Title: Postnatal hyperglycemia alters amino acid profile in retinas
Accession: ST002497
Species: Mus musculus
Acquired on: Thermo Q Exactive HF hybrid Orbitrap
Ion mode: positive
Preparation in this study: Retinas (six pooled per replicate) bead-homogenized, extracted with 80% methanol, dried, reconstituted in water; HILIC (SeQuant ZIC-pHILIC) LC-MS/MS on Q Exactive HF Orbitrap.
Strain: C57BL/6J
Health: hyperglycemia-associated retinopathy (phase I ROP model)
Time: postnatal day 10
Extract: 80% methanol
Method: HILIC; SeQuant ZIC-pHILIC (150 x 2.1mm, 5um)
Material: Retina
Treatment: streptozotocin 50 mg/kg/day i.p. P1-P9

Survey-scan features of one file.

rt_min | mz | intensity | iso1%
17.35 | 164.9299 | 2.4e5 | -
17.35 | 220.9251 | 7.6e4 | -
17.37 | 236.9978 | 5.3e4 | -
17.37 | 217.9499 | 4.0e4 | -
17.40 | 262.9064 | 4.3e4 | -
17.56 | 133.1244 | 4.3e4 | -
17.58 | 155.0790 | 2.5e5 | -
17.61 | 177.0609 | 8.8e4 | -
17.61 | 177.0868 | 7.0e4 | -
17.61 | 191.1387 | 5.3e4 | -
17.63 | 70.0658 | 1.2e5 | -
17.65 | 133.1250 | 5.2e4 | -
17.72 | 660.0561 | 5.6e4 | -
17.72 | 659.5159 | 3.7e4 | -
17.74 | 612.9098 | 5.8e4 | -
17.79 | 779.3366 | 4.9e4 | -
17.81 | 612.6951 | 9.3e4 | -
17.81 | 612.6233 | 6.6e4 | -
17.83 | 659.9792 | 8.6e4 | -
17.83 | 779.7921 | 5.1e4 | -
17.93 | 714.5593 | 1.6e5 | 77
17.93 | 659.9021 | 1.2e5 | -
17.93 | 714.4759 | 1.0e5 | 152
17.93 | 714.9772 | 9.0e4 | -
17.93 | 612.7664 | 8.6e4 | -
17.93 | 779.6102 | 7.6e4 | -
17.93 | 857.3707 | 5.0e4 | -
17.93 | 660.1329 | 4.0e4 | -
17.95 | 659.7481 | 1.4e5 | -
17.95 | 659.6710 | 1.2e5 | -
17.95 | 779.7012 | 6.9e4 | -
17.97 | 714.7265 | 2.1e5 | -
17.97 | 659.8250 | 1.3e5 | -
17.97 | 779.5193 | 6.9e4 | -
17.97 | 715.0607 | 6.2e4 | -
18.02 | 714.6430 | 1.6e5 | -
18.02 | 612.8384 | 6.1e4 | -
18.05 | 112.0872 | 2.8e5 | -
18.05 | 714.3925 | 4.4e4 | -
18.05 | 612.5515 | 4.2e4 | 62
18.05 | 660.2096 | 3.7e4 | -
18.09 | 130.0863 | 9.9e4 | -
18.09 | 659.5938 | 7.2e4 | -
18.09 | 183.1102 | 5.2e4 | -
18.11 | 451.1190 | 1.1e5 | 19
18.11 | 779.4276 | 6.1e4 | -
18.11 | 473.1011 | 6.1e4 | 19
18.14 | 255.0970 | 2.4e5 | 11
18.14 | 123.0554 | 1.2e5 | -
18.14 | 84.0814 | 5.7e4 | -
18.18 | 144.1018 | 1.5e5 | 8
18.21 | 95.0609 | 8.2e4 | -
18.28 | 246.2491 | 8.3e4 | -
18.30 | 246.1098 | 1.1e5 | 12
18.30 | 239.9317 | 3.7e4 | -
18.33 | 124.0960 | 1.2e5 | -
18.33 | 247.1782 | 1.1e5 | 9
18.33 | 137.9838 | 9.1e4 | -
18.33 | 186.9117 | 6.7e4 | -
18.33 | 203.9553 | 5.8e4 | -
18.35 | 268.1625 | 1.2e5 | 13
18.35 | 142.9386 | 9.2e4 | -
18.35 | 229.1543 | 7.5e4 | 12
18.35 | 144.1075 | 4.6e4 | -
18.35 | 290.1445 | 4.0e4 | -
18.42 | 248.1879 | 4.0e4 | -
18.44 | 106.9720 | 3.8e4 | -
18.46 | 164.9204 | 9.7e4 | -
18.46 | 234.9174 | 7.4e4 | -
18.46 | 144.9274 | 5.6e4 | -
18.49 | 325.1601 | 7.0e4 | 14
18.51 | 168.9459 | 1.4e5 | -
18.60 | 202.9213 | 9.1e4 | -
18.67 | 162.9289 | 6.8e4 | -
18.69 | 242.9070 | 4.3e4 | -
18.69 | 268.8928 | 3.7e4 | -
18.92 | 147.0793 | 9.7e4 | -
18.92 | 297.0405 | 5.9e4 | -
18.92 | 88.0875 | 3.8e4 | -
18.97 | 170.0979 | 9.9e4 | -
19.00 | 231.0688 | 2.1e5 | -
19.00 | 147.1435 | 1.4e5 | -
19.02 | 266.0782 | 5.1e4 | -
19.06 | 170.0979 | 1.6e5 | -
19.06 | 311.0349 | 6.4e4 | -
19.06 | 267.0616 | 4.9e4 | -
19.06 | 267.0710 | 4.4e4 | -
19.06 | 147.0149 | 4.1e4 | -
19.11 | 130.0591 | 1.2e5 | -
19.11 | 130.1125 | 1.0e5 | -
19.11 | 185.0683 | 5.8e4 | -
19.11 | 84.0950 | 4.0e4 | -
19.13 | 147.0797 | 4.5e5 | 7
19.13 | 147.1443 | 3.7e5 | 8
19.13 | 435.1584 | 4.3e4 | -
19.15 | 129.1023 | 4.7e5 | 6
19.15 | 289.0530 | 8.1e4 | -
19.15 | 257.1524 | 8.0e4 | -
19.15 | 527.2514 | 7.8e4 | 19
19.15 | 505.2692 | 3.9e4 | -
19.17 | 359.1634 | 2.6e5 | 15
19.17 | 315.1997 | 2.6e5 | 14
19.17 | 337.1815 | 2.0e5 | 13
19.17 | 112.0760 | 5.2e4 | -
19.17 | 101.1078 | 5.1e4 | -
19.17 | 289.0437 | 4.8e4 | -
19.17 | 212.0386 | 3.7e4 | -
19.20 | 148.1097 | 2.8e5 | 8
19.20 | 331.1646 | 5.7e4 | -
19.20 | 301.2320 | 5.3e4 | -
19.22 | 90.0951 | 2.4e5 | -
19.22 | 177.1087 | 1.4e5 | -
19.22 | 267.1122 | 6.6e4 | -
19.22 | 226.0858 | 5.9e4 | -
19.22 | 199.1164 | 4.9e4 | -
19.22 | 147.1767 | 4.8e4 | -
19.22 | 147.2093 | 4.7e4 | -
19.22 | 207.0502 | 4.5e4 | -
19.22 | 353.1465 | 4.2e4 | -
19.24 | 137.1034 | 4.9e5 | -
19.24 | 130.1132 | 1.2e5 | -
19.24 | 257.9322 | 9.2e4 | -
19.24 | 84.0953 | 5.6e4 | -
19.24 | 366.2144 | 3.9e4 | -
19.24 | 212.1505 | 3.7e4 | -
19.26 | 147.1445 | 4.6e5 | 8
19.26 | 154.1235 | 1.1e5 | -
19.28 | 102.0918 | 2.6e5 | -
19.28 | 230.0953 | 4.5e4 | -
19.28 | 199.0904 | 4.4e4 | -
19.31 | 130.1136 | 7.9e4 | -
19.33 | 99.0921 | 1.6e5 | -
19.33 | 337.8985 | 1.1e5 | -
19.33 | 84.0676 | 4.3e4 | -
19.35 | 128.0707 | 2.2e5 | 7
19.35 | 100.0762 | 1.3e5 | -
19.35 | 354.9251 | 7.0e4 | -
19.51 | 147.0812 | 8.0e4 | -
19.56 | 252.1626 | 2.0e5 | 22
19.65 | 172.1192 | 4.0e4 | -
19.81 | 175.0778 | 9.9e4 | -
19.95 | 175.0762 | 3.8e5 | -
19.95 | 162.9843 | 4.1e4 | -
20.00 | 175.1602 | 3.5e5 | -
20.04 | 188.1755 | 1.5e5 | 11
20.04 | 185.0806 | 5.8e4 | -
20.08 | 175.1604 | 4.5e5 | 7
20.08 | 185.1719 | 6.8e4 | -
20.11 | 177.1228 | 1.7e5 | 8
20.11 | 295.0774 | 3.7e4 | -
20.13 | 175.1585 | 9.9e4 | -
20.13 | 175.0344 | 3.8e4 | -
20.15 | 185.1730 | 8.0e4 | -
20.17 | 219.0825 | 4.0e5 | -
20.17 | 219.1084 | 3.8e5 | 7
20.17 | 116.0708 | 3.4e5 | 5
20.17 | 349.2301 | 2.1e5 | 12
20.17 | 386.2063 | 1.4e5 | 15
20.17 | 371.2121 | 5.8e4 | -
20.20 | 158.0923 | 1.6e5 | -
20.20 | 184.1301 | 8.9e4 | -
20.20 | 259.0749 | 7.2e4 | -
20.20 | 359.2384 | 7.2e4 | -
20.20 | 229.0907 | 5.4e4 | -
20.20 | 254.0919 | 5.0e4 | -
20.20 | 241.0642 | 4.5e4 | -
20.20 | 317.0591 | 4.4e4 | -
20.22 | 175.0768 | 4.3e5 | 7
20.24 | 175.1618 | 2.9e5 | -
20.24 | 276.0739 | 3.8e4 | -
20.26 | 130.0975 | 4.6e5 | 5
20.26 | 184.1237 | 3.9e5 | -
20.26 | 175.0781 | 2.4e5 | -
20.26 | 207.1088 | 1.2e5 | -
20.26 | 70.0658 | 5.8e4 | -
20.26 | 229.1166 | 5.1e4 | -
20.26 | 175.2451 | 5.1e4 | -
20.28 | 180.0443 | 9.0e4 | -
20.28 | 138.1053 | 5.7e4 | -
20.31 | 127.0979 | 2.1e5 | -
20.51 | 175.0775 | 1.3e5 | -
20.51 | 175.1614 | 1.3e5 | -
20.67 | 139.0178 | 5.0e5 | -
20.67 | 164.9300 | 1.8e5 | -
20.67 | 123.0405 | 7.9e4 | -
20.67 | 220.9252 | 4.9e4 | -
20.74 | 142.9481 | 2.2e5 | -
21.11 | 142.9386 | 7.6e4 | -
21.16 | 164.9205 | 9.8e4 | -
21.34 | 164.0667 | 7.3e4 | -
21.45 | 96.9579 | 4.5e4 | -
21.82 | 137.9839 | 1.2e5 | -
22.05 | 97.9919 | 1.8e5 | -
22.05 | 157.1699 | 1.1e5 | 10
22.33 | 382.3161 | 4.8e4 | -
22.47 | 203.9555 | 7.5e4 | -
22.47 | 136.9498 | 4.7e4 | -
22.75 | 143.0396 | 1.9e5 | -
22.75 | 162.9290 | 8.9e4 | -
22.84 | 197.0167 | 4.2e4 | -
